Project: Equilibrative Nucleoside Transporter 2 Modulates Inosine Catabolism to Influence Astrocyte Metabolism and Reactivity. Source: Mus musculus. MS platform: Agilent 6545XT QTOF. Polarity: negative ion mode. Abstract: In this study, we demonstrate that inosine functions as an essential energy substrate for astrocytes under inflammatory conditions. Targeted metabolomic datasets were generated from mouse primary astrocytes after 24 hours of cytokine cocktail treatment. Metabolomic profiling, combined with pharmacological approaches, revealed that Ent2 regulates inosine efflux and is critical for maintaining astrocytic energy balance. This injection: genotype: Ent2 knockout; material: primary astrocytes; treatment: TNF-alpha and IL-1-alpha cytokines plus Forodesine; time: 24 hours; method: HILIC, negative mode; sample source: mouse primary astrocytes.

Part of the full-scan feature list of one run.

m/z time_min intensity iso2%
117.0 0.27 3.7e2 -
73.0 0.43 3.3e2 -
116.9 0.57 3.3e2 -
234.0 0.65 3.7e2 -
116.9 0.65 3.0e2 -
80.9 0.67 2.8e2 -
283.3 0.77 2.6e2 -
99.0 0.78 3.5e2 -
570.9 0.88 2.8e2 -
685.9 0.88 3.1e2 -
451.9 1.12 2.8e2 -
217.0 1.57 2.8e2 -
73.0 1.64 2.6e2 -
165.0 1.81 2.9e2 -
136.9 2.12 3.5e2 -
223.0 2.13 3.2e2 -
613.4 2.17 3.1e2 -
160.8 2.17 2.7e2 -
103.0 2.17 2.6e2 -
162.8 2.21 3.7e2 -
268.1 2.22 3.4e2 -
203.1 2.26 3.4e2 -
154.9 2.37 2.6e2 -
146.1 2.38 3.5e2 -
69.0 2.43 2.8e2 -
127.0 2.45 3.5e2 -
140.0 2.48 3.7e2 -
127.0 2.49 3.3e2 -
89.0 2.49 3.2e2 -
217.1 2.56 3.0e2 -
98.0 2.58 3.0e2 -
257.9 2.86 3.1e2 -
154.9 2.91 3.3e2 -
287.0 2.93 3.6e2 -
107.0 3.05 2.9e2 -
84.0 3.07 3.3e2 -
206.0 3.12 3.2e2 -
116.9 3.17 3.6e2 -
744.8 3.27 3.1e2 -
952.7 3.30 3.5e2 -
904.7 3.30 3.2e2 -
1001.7 3.32 3.2e2 -
932.7 3.33 3.3e2 -
1030.7 3.34 3.1e2 -
1010.8 3.36 3.3e2 -
1180.7 3.37 3.3e2 -
1060.7 3.40 3.2e2 -
1332.7 3.41 2.4e2 -
749.8 3.42 3.3e2 -
1011.8 3.43 3.5e2 -
991.8 3.43 3.1e2 -
1009.8 3.43 2.6e2 -
1059.7 3.48 3.4e2 -
1304.7 3.48 2.6e2 -
1108.7 3.49 3.2e2 -
1179.7 3.49 2.9e2 -
492.9 3.49 2.6e2 -
1275.7 3.50 3.2e2 -
1090.8 3.50 2.2e2 -
1158.7 3.50 3.7e2 -
1185.7 3.51 2.8e2 -
989.8 3.51 2.5e2 -
1236.2 3.52 2.7e2 -
1255.7 3.53 3.5e2 -
1157.7 3.53 3.1e2 -
1206.7 3.54 3.4e2 -
1087.8 3.55 3.3e2 -
1140.8 3.55 3.3e2 -
1040.3 3.55 2.9e2 -
1432.7 3.55 2.8e2 -
1060.7 3.56 2.5e2 -
1333.7 3.58 3.3e2 -
1023.8 3.67 3.7e2 -
1062.7 3.67 3.2e2 -
1220.8 3.67 3.1e2 -
490.9 3.70 3.3e2 -
1064.8 3.70 3.1e2 -
1239.0 3.75 3.6e2 -
1247.0 3.75 3.4e2 -
1100.0 3.75 3.4e2 -
778.9 3.79 3.6e2 -
638.9 3.82 3.5e2 -
556.9 3.83 2.8e2 -
318.9 3.86 3.2e2 -
217.0 3.86 2.9e2 -
334.9 3.90 3.0e2 -
88.0 3.95 2.7e2 -
86.0 3.99 3.0e2 -
102.1 4.04 3.2e2 -
115.0 4.05 2.9e2 -
308.1 4.07 3.7e2 -
173.0 4.10 2.6e2 -
197.0 4.10 3.7e2 -
195.1 4.25 3.5e2 -
421.1 4.27 3.5e2 -
61.0 4.27 2.7e2 -
154.9 4.28 2.8e2 -
113.0 4.35 2.9e2 -
536.1 4.42 3.5e2 -
443.1 4.49 3.1e2 -
457.0 4.50 3.3e2 -
391.0 4.53 2.9e2 -
407.0 4.54 3.4e2 -
110.1 4.66 3.7e2 -
181.1 4.68 2.4e2 -
87.0 4.69 3.5e2 -
99.0 4.75 2.6e2 -
247.1 4.79 3.0e2 -
255.2 4.80 3.3e2 -
62.0 4.85 2.9e2 -
197.0 4.86 3.6e2 -
136.9 4.89 2.8e2 -
190.0 4.89 3.0e2 -
255.2 4.93 3.7e2 -
78.0 4.94 3.5e2 -
62.0 5.04 3.3e2 -
78.0 5.16 3.5e2 -
116.9 5.24 2.8e2 -
87.0 5.29 3.4e2 -
338.9 5.45 3.3e2 -
181.0 5.45 3.3e2 -
202.9 5.45 2.7e2 -
526.8 5.47 3.5e2 -
362.0 5.64 3.5e2 -
336.0 5.74 3.0e2 -
96.0 5.74 3.2e2 -
296.0 5.83 3.7e2 -
234.9 5.83 3.2e2 -
165.0 5.84 3.2e2 -
78.0 5.86 3.4e2 -
66.0 6.04 3.3e2 -
255.2 6.05 3.4e2 -
78.0 6.13 3.7e2 -
62.0 6.13 3.5e2 -
197.0 6.14 3.3e2 -
136.9 6.14 3.2e2 -
234.0 6.15 3.5e2 -
338.0 6.23 3.3e2 -
143.0 6.24 3.3e2 -
435.1 6.38 3.4e2 -
535.6 6.39 3.6e2 -
99.9 6.43 3.0e2 -
201.0 6.50 2.7e2 -
164.0 6.51 2.6e2 -
66.0 6.57 3.2e2 -
157.0 6.73 2.7e2 -
66.0 6.74 3.1e2 -
129.0 6.86 2.8e2 -
175.0 6.91 3.1e2 -
66.0 6.92 3.3e2 -
255.2 6.99 3.7e2 -
80.9 7.01 3.7e2 -
66.0 7.02 3.2e2 -
129.0 7.03 3.3e2 -
417.1 7.17 2.6e2 -
179.0 7.21 2.8e2 -
156.9 7.26 3.4e2 -
199.0 7.29 2.4e2 -
255.2 7.31 3.6e2 -
258.9 7.32 2.7e2 -
179.0 7.44 3.3e2 -
199.0 7.45 3.2e2 -
80.9 7.47 3.6e2 -
66.0 7.51 3.3e2 -
258.9 7.54 3.5e2 -
179.0 7.57 3.2e2 -
417.1 7.57 3.4e2 -
189.0 7.60 2.6e2 -
156.9 7.79 3.6e2 -
189.0 7.82 3.0e2 -
179.0 7.88 3.5e2 -
66.0 7.90 3.0e2 -
80.9 7.97 3.0e2 -
477.7 8.06 3.4e2 -
436.1 8.07 2.9e2 -
272.9 8.12 3.7e2 -
120.0 8.12 2.9e2 -
66.0 8.13 3.2e2 -
189.0 8.33 3.6e2 -
257.0 8.36 3.1e2 -
483.7 8.37 3.4e2 -
303.5 8.45 3.5e2 -
120.0 8.46 2.8e2 -
252.0 8.46 3.6e2 -
336.9 8.53 3.1e2 -
80.9 8.54 3.6e2 -
483.7 8.56 3.6e2 -
257.0 8.59 3.0e2 -
97.0 8.69 3.1e2 -
255.2 8.71 3.4e2 -
483.4 8.71 2.8e2 -
66.0 8.76 2.9e2 -
483.7 8.80 2.5e2 -
167.0 8.83 2.4e2 -
295.0 8.84 3.7e2 -
66.0 8.86 3.3e2 -
120.0 8.90 3.6e2 -
483.7 8.92 3.1e2 -
483.4 8.94 3.1e2 -
80.9 9.01 2.4e2 -
463.1 9.05 2.9e2 -
272.9 9.06 3.1e2 -
66.0 9.09 3.4e2 -
426.1 9.13 3.7e2 -
97.0 9.13 3.5e2 -
255.2 9.15 3.1e2 -
416.1 9.16 2.5e2 -
303.5 9.20 3.2e2 -
344.0 9.24 3.6e2 -
478.1 9.28 3.3e2 -
120.0 9.29 3.6e2 -
120.0 9.34 3.0e2 -
97.0 9.41 3.5e2 -
463.1 9.41 3.3e2 -
272.9 9.42 3.5e2 -
489.4 9.47 2.6e2 -
484.1 9.48 2.7e2 -
255.2 9.50 3.3e2 -
347.1 9.55 2.8e2 -
120.0 9.55 3.7e2 -
469.1 9.59 2.8e2 -
272.9 9.60 2.8e2 -
301.0 9.65 3.2e2 -
478.1 9.68 3.3e2 -
66.0 9.69 3.4e2 -
344.0 9.69 3.2e2 -
255.2 9.70 3.0e2 -
516.6 9.74 2.4e2 -
416.1 9.76 3.0e2 -
233.0 9.76 2.9e2 -
347.1 9.76 2.7e2 -
303.5 9.77 3.7e2 -
463.4 9.77 2.7e2 -
272.9 9.78 3.5e2 -
469.1 9.79 3.5e2 -
396.9 9.80 2.7e2 -
179.0 9.82 3.1e2 -
416.1 9.85 2.9e2 -
478.1 9.85 3.5e2 -
347.1 9.90 2.9e2 -
167.0 9.90 2.7e2 -
468.7 9.91 2.5e2 -
97.0 9.93 3.3e2 -
66.0 9.94 3.6e2 -
260.1 9.94 2.9e2 -
255.2 9.96 3.4e2 -
416.1 9.99 2.6e2 -
83.0 10.00 3.5e2 -
489.4 10.04 3.1e2 -
179.0 10.04 2.9e2 -
468.7 10.05 3.5e2 -
396.9 10.06 3.1e2 -
80.9 10.06 2.5e2 -
167.0 10.08 3.2e2 -
301.0 10.12 3.3e2 -
233.0 10.12 2.8e2 -
255.2 10.15 3.1e2 -
260.1 10.17 3.3e2 -
489.7 10.20 3.4e2 -
97.0 10.22 3.1e2 -
295.0 10.24 3.3e2 -
233.0 10.25 2.8e2 -
179.0 10.26 3.5e2 -
167.0 10.31 3.4e2 -
416.1 10.33 3.1e2 -
489.7 10.40 3.0e2 -
83.0 10.41 3.5e2 -
416.1 10.41 3.1e2 -
80.9 10.43 2.9e2 -
434.1 10.48 2.4e2 -
489.7 10.50 2.8e2 -
167.0 10.51 2.4e2 -
295.0 10.54 2.9e2 -
608.1 10.55 2.7e2 -
301.0 10.55 3.5e2 -
516.6 10.57 2.7e2 -
255.2 10.62 2.9e2 -
301.0 10.64 3.2e2 -
516.6 10.65 3.0e2 -
463.4 10.69 3.0e2 -
234.9 10.69 2.5e2 -
233.0 10.69 3.4e2 -
617.1 10.69 2.6e2 -
97.0 10.72 2.8e2 -
295.0 10.72 2.8e2 -
83.0 10.73 3.5e2 -
468.7 10.74 3.2e2 -
247.1 10.79 2.8e2 -
617.1 10.84 3.3e2 -
466.9 10.85 2.3e2 -
83.0 10.89 2.4e2 -
608.1 10.92 3.1e2 -
179.0 10.93 2.7e2 -
295.0 10.94 2.4e2 -
260.1 10.95 3.5e2 -
416.1 10.96 3.7e2 -
301.0 10.98 2.6e2 -
469.4 10.99 3.0e2 -
372.1 11.03 2.6e2 -
301.0 11.05 2.6e2 -
467.2 11.07 3.1e2 -
295.0 11.09 2.9e2 -
179.0 11.14 3.0e2 -
372.1 11.14 2.4e2 -
237.6 11.17 2.7e2 -
467.0 11.21 2.7e2 -
391.1 11.27 3.5e2 -
434.1 11.27 3.3e2 -
272.9 11.29 3.2e2 -
544.4 11.29 3.3e2 -
517.1 11.32 3.4e2 -
255.2 11.32 2.8e2 -
466.8 11.36 3.2e2 -
525.6 11.39 2.9e2 -
544.8 11.39 3.4e2 -
434.1 11.40 3.6e2 -
85.0 11.40 3.1e2 -
451.7 11.42 2.8e2 -
462.6 11.43 3.4e2 -
425.6 11.44 3.4e2 -
634.1 11.44 2.7e2 -
434.1 11.45 3.3e2 -
623.1 11.46 3.3e2 -
312.1 11.46 2.8e2 -
360.9 11.48 3.7e2 -
156.9 11.48 3.4e2 -
329.1 11.49 2.5e2 -
434.1 11.49 3.3e2 -
483.1 11.51 3.7e2 -
525.6 11.51 3.0e2 -
85.0 11.53 3.1e2 -
617.4 11.54 3.1e2 -
717.1 11.54 3.0e2 -
434.1 11.55 3.7e2 -
237.6 11.55 3.5e2 -
544.8 11.55 3.1e2 -
80.9 11.56 3.1e2 -
419.1 11.57 3.1e2 -
525.1 11.57 2.4e2 -
337.9 11.59 2.8e2 -
490.1 11.59 2.9e2 -
391.1 11.60 3.2e2 -
251.0 11.63 3.1e2 -
462.6 11.64 3.3e2 -
456.1 11.65 3.4e2 -
445.0 11.65 3.1e2 -
373.1 11.66 3.6e2 -
80.9 11.68 3.3e2 -
156.9 11.68 2.7e2 -
617.4 11.69 2.6e2 -
622.8 11.70 3.4e2 -
233.0 11.73 3.7e2 -
373.1 11.73 2.6e2 -
451.7 11.74 2.6e2 -
419.1 11.83 2.4e2 -
525.6 11.88 3.5e2 -
456.1 11.90 2.6e2 -
434.1 11.93 2.6e2 -
617.4 11.95 3.3e2 -
467.1 11.97 3.1e2 -
517.1 11.98 3.7e2 -
467.1 11.98 2.7e2 -
462.6 11.99 3.0e2 -
281.1 11.99 2.5e2 -
347.1 12.02 3.3e2 -
489.1 12.03 3.4e2 -
508.1 12.03 3.4e2 -
80.9 12.08 3.0e2 -
258.9 12.11 2.5e2 -
462.7 12.14 3.0e2 -
608.1 12.25 3.4e2 -
508.1 12.30 3.3e2 -
463.4 12.32 2.7e2 -
265.1 12.33 3.0e2 -
99.0 12.34 3.3e2 -
516.6 12.34 2.8e2 -
79.0 12.37 2.6e2 -
517.1 12.40 2.5e2 -
516.6 12.44 2.8e2 -
208.0 12.46 2.8e2 -
508.1 12.50 2.5e2 -
463.1 12.56 3.7e2 -
478.4 12.57 2.5e2 -
469.1 12.60 2.9e2 -
281.0 12.64 2.5e2 -
80.9 12.72 2.8e2 -
69.0 12.74 3.2e2 -
516.6 12.74 2.8e2 -
85.0 12.76 3.7e2 -
416.1 12.81 3.2e2 -
78.0 12.85 2.9e2 -
416.1 12.95 3.5e2 -
80.9 12.99 2.2e2 -
483.4 13.07 3.1e2 -
435.1 13.28 3.3e2 -
231.0 13.31 3.0e2 -
69.0 13.43 3.1e2 -
189.0 13.46 3.1e2 -
131.0 13.53 3.3e2 -
113.0 13.60 2.6e2 -
